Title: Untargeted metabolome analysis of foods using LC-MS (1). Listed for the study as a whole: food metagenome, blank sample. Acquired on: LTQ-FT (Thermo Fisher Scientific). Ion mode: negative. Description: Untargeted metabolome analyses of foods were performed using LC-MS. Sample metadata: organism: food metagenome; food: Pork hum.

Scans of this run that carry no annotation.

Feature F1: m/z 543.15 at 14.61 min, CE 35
199.16:3
505.23:100
506.25:36
507.31:19

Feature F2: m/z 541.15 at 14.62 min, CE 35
505.22:100

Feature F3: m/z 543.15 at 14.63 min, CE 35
199.02:3
505.19:100
506.26:39
507.20:15

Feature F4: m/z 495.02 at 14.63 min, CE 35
150.87:58
253.01:4
271.09:3
314.60:6
333.13:11
338.75:8
347.00:4
369.04:8
379.18:87
396.40:7
397.09:4
398.81:8
404.99:8
410.89:4
435.26:4
437.05:7
449.12:7
450.55:5
456.94:6
459.09:100
476.60:13
477.61:6

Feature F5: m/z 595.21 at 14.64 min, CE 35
251.18:11
369.09:4
505.23:100
559.05:7

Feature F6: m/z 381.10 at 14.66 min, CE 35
343.18:100
344.17:18
345.14:12

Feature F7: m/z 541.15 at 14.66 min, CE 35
505.24:100

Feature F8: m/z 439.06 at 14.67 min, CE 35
160.94:8
175.08:21
191.08:6
217.90:5
238.77:6
258.87:18
307.21:6
310.56:7
326.47:6
327.08:10
335.74:8
341.06:19
348.91:28
370.80:28
378.17:5
380.94:7
395.17:10
401.09:60
402.93:100
403.84:11
420.05:25
421.01:49

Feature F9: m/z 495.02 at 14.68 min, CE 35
150.89:85
175.15:5
304.09:7
318.27:5
339.01:6
343.19:5
366.90:5
368.48:5
379.02:90
383.23:7
396.14:4
399.07:9
405.06:6
407.32:4
427.22:10
434.85:17
451.08:6
456.89:4
458.40:6
459.07:100
465.97:6
476.97:16

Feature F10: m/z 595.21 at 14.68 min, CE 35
251.11:4
369.24:5
497.43:4
505.33:100
559.09:6

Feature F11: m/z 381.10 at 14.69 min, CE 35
343.15:100
344.16:24
345.18:11

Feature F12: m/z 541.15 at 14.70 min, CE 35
505.20:100

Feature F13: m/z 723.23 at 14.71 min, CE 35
259.23:4
379.07:100
381.12:4
542.94:5
548.82:4
584.81:7
590.71:3
603.18:4
608.08:4
613.43:3
625.14:6
632.91:11
657.06:3
676.96:4
685.11:27
687.04:29
688.00:5
705.07:6

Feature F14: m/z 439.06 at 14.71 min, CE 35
174.82:12
191.13:20
258.83:54
269.39:8
303.23:8
305.06:13
311.19:7
316.88:6
322.14:13
322.96:9
327.05:20
341.23:7
365.16:8
377.18:8
377.91:8
381.53:9
395.39:13
401.11:90
402.18:18
403.21:100
420.28:40
421.10:60

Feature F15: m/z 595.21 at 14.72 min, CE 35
250.98:4
497.39:4
505.20:100
558.72:10

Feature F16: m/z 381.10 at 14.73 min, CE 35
343.20:100
344.19:29
345.17:11

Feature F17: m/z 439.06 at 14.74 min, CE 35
174.92:9
191.13:13
258.93:15
280.88:10
311.09:9
313.08:9
326.90:30
340.80:17
341.42:8
349.00:8
370.87:28
379.14:7
381.05:14
392.64:16
393.38:8
395.33:14
401.19:33
402.95:100
408.69:15
420.24:19
421.04:48
433.21:10

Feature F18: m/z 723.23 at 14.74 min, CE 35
210.91:5
259.45:4
319.18:7
336.93:4
379.10:100
489.11:4
523.07:4
543.10:7
547.03:5
594.87:11
603.34:7
625.06:4
631.54:11
632.84:12
656.92:5
660.24:4
669.09:7
676.97:10
679.09:9
685.05:37
687.04:42
705.12:19

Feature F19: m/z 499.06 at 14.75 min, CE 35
154.95:100
318.90:6
379.10:6
381.14:10
383.12:4
422.87:4
423.76:5
424.94:6
431.00:7
442.48:26
452.98:6
460.98:17
463.13:56
480.94:10
489.61:8

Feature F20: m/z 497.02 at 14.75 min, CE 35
152.86:100
305.12:5
321.98:5
365.22:6
371.07:6
379.23:51
380.06:5
381.12:54
385.03:20
421.61:17
429.27:20
436.84:5
441.30:65
450.94:8
452.46:8
453.29:8
458.48:7
459.10:38
460.18:18
461.20:88
475.67:8
478.92:12

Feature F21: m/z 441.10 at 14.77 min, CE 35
343.27:100
422.97:5

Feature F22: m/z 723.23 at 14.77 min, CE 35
216.86:4
258.94:5
361.00:7
377.82:3
379.04:100
505.28:5
548.39:4
550.13:4
579.02:4
583.05:4
585.30:10
592.31:3
606.52:6
633.41:4
655.76:4
663.16:8
673.75:7
677.07:11
685.12:28
687.10:49
688.02:7
705.21:37

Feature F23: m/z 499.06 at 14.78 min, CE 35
154.90:100
318.85:8
323.12:6
366.90:6
379.23:7
380.94:4
430.19:4
431.29:10
442.23:17
444.00:3
460.78:12
463.03:49
476.59:4
480.98:9
489.16:4

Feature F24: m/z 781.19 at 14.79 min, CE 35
287.26:4
418.78:11
436.90:7
522.68:9
535.96:4
582.27:7
600.46:8
613.04:6
649.23:15
668.62:14
669.55:5
683.12:11
691.11:8
692.51:4
705.52:4
719.96:14
721.03:9
723.31:4
727.46:5
737.36:10
743.02:52
745.00:100

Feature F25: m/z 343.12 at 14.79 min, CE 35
100.95:8
112.86:18
113.94:7
118.91:20
119.88:6
131.03:4
143.08:13
144.01:4
148.96:4
160.99:16
162.05:8
163.06:4
174.93:17
178.98:100
180.07:32
232.14:4
259.08:3
284.11:7

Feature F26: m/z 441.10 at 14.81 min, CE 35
258.93:5
343.24:100
423.21:7

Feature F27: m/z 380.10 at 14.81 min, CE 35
343.16:31
344.16:100

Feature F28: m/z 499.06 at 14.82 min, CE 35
154.85:100
211.12:4
317.01:4
318.97:8
323.08:11
379.28:3
381.02:11
387.14:5
408.98:6
422.76:4
430.59:10
442.32:14
443.14:4
461.09:13
463.06:62
481.06:11

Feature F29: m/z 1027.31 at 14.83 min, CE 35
991.43:100

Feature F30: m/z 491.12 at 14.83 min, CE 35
146.96:63
309.02:11
310.92:6
315.04:8
317.03:27
335.03:5
343.31:6
344.98:8
358.92:9
370.89:8
385.21:9
393.05:10
394.82:6
401.12:100
423.12:15
429.28:7
433.30:46
434.50:22
453.20:9
454.92:88
472.36:9
473.08:10

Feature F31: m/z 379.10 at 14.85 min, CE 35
343.16:100

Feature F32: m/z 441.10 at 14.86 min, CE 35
343.14:100
403.19:4
423.11:3

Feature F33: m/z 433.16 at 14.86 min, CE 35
343.15:100
397.04:6

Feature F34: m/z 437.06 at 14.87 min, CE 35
256.87:45
259.24:15
260.80:17
280.91:18
286.36:6
287.23:6
300.87:5
310.75:10
317.11:14
324.48:18
325.12:22
340.92:13
346.36:8
346.97:16
357.01:8
369.12:25
379.03:20
382.00:6
398.42:14
399.24:8
400.91:100
419.08:80

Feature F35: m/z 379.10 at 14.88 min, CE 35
343.17:100

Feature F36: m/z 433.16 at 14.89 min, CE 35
343.23:100
397.05:6

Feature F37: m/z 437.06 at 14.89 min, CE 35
238.97:8
256.93:26
258.94:14
281.04:8
309.14:5
310.94:6
317.18:9
320.39:5
325.12:41
337.21:7
340.72:25
345.39:11
346.17:13
347.03:6
368.99:16
375.00:7
377.06:10
392.18:8
398.94:17
401.11:100
403.21:7
418.97:60

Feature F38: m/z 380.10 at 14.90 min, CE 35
343.18:83
344.18:100

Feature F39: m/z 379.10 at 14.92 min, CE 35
343.16:100

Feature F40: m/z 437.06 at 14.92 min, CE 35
225.21:3
238.95:5
254.01:4
256.95:15
281.03:4
310.81:8
321.11:5
324.91:16
338.87:6
346.62:5
347.23:10
365.08:8
368.76:6
376.97:6
399.01:18
401.10:100
419.03:39

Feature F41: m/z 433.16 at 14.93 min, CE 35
343.18:100
397.04:6

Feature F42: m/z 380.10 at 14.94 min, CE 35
343.26:19
344.25:100

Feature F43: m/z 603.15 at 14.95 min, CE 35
258.97:64
505.21:100
512.92:4
565.07:4
566.52:7
567.16:4
585.14:7

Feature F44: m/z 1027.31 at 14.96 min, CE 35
991.28:100

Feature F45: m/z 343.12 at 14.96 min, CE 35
100.97:8
112.92:20
113.92:4
119.00:18
130.88:6
143.02:18
143.97:10
161.00:19
175.04:17
178.94:100
180.04:28
226.08:6
283.34:6
300.14:3
325.95:4

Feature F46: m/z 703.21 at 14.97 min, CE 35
667.29:100

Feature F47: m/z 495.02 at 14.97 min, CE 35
150.86:70
313.20:5
318.88:6
333.02:5
367.09:7
377.24:5
379.04:100
386.91:4
390.73:5
396.55:7
397.19:7
398.78:14
404.89:17
410.99:4
421.33:5
435.04:7
436.90:5
449.00:14
451.37:6
456.97:6
458.93:87
477.05:23

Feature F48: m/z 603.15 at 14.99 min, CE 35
259.05:70
505.30:100
513.08:7
565.30:5
566.27:4
567.11:12
585.13:7

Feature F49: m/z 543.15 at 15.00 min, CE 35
505.22:100
506.22:39
507.25:18

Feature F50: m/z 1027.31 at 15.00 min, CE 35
991.31:100

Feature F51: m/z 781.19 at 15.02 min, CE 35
275.09:11
283.24:5
424.19:6
436.80:100
475.60:5
490.10:7
583.03:15
605.15:3
614.66:5
619.08:4
629.31:9
691.25:11
721.09:4
722.76:18
735.06:8
741.95:11
743.07:10
744.90:82
763.35:5

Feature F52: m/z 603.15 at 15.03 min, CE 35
258.96:55
505.35:100
513.19:5
565.29:7
566.40:5
567.01:10
585.25:7

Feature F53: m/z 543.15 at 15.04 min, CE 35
505.21:100
506.23:52
507.32:19

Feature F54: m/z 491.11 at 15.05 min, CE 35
145.99:9
146.88:73
281.00:6
293.19:6
308.98:7
315.11:7
336.21:11
355.05:7
378.99:15
394.78:12
401.08:100
410.89:8
414.80:7
427.27:10
431.20:6
433.06:33
444.85:9
446.18:11
453.07:38
454.89:76
456.17:6
472.83:8

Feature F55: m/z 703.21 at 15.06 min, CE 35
359.06:4
446.81:3
667.35:100

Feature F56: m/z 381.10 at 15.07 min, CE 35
343.20:100
344.16:21
345.21:11

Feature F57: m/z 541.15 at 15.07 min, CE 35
505.21:100

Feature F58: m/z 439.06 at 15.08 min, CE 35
175.02:9
189.01:9
239.05:10
244.24:8
261.98:9
303.24:11
313.18:8
326.17:14
327.12:16
348.82:18
351.08:12
370.55:11
371.16:9
378.83:8
381.08:8
393.13:18
401.08:84
403.05:100
409.25:14
420.61:32
421.41:13
433.64:9

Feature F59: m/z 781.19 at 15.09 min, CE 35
274.15:15
275.03:16
337.55:5
436.98:57
533.45:18
556.22:13
616.23:4
634.11:8
649.71:9
650.62:10
652.65:7
657.40:3
667.14:6
669.26:24
683.19:15
705.16:10
722.81:36
734.84:29
743.03:33
745.12:100
762.96:20

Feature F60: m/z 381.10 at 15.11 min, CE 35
343.16:100
344.16:22
345.24:11

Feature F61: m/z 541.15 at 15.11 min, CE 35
505.29:100

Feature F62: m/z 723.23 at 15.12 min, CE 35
216.33:12
217.01:8
225.49:4
259.08:6
295.05:6
379.05:100
451.07:7
505.32:12
556.11:4
571.76:11
576.04:10
585.41:6
590.98:5
591.95:8
603.42:15
625.44:5
633.19:4
674.93:5
677.24:13
685.06:32
687.08:35
705.28:25

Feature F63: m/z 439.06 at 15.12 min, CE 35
174.86:22
200.89:12
223.15:11
258.98:26
283.00:11
303.14:16
321.04:14
324.96:14
326.53:16
327.18:21
343.33:10
348.83:34
355.78:12
371.02:64
392.54:14
393.25:17
401.11:70
401.94:9
403.07:100
409.25:29
420.25:13
421.05:51
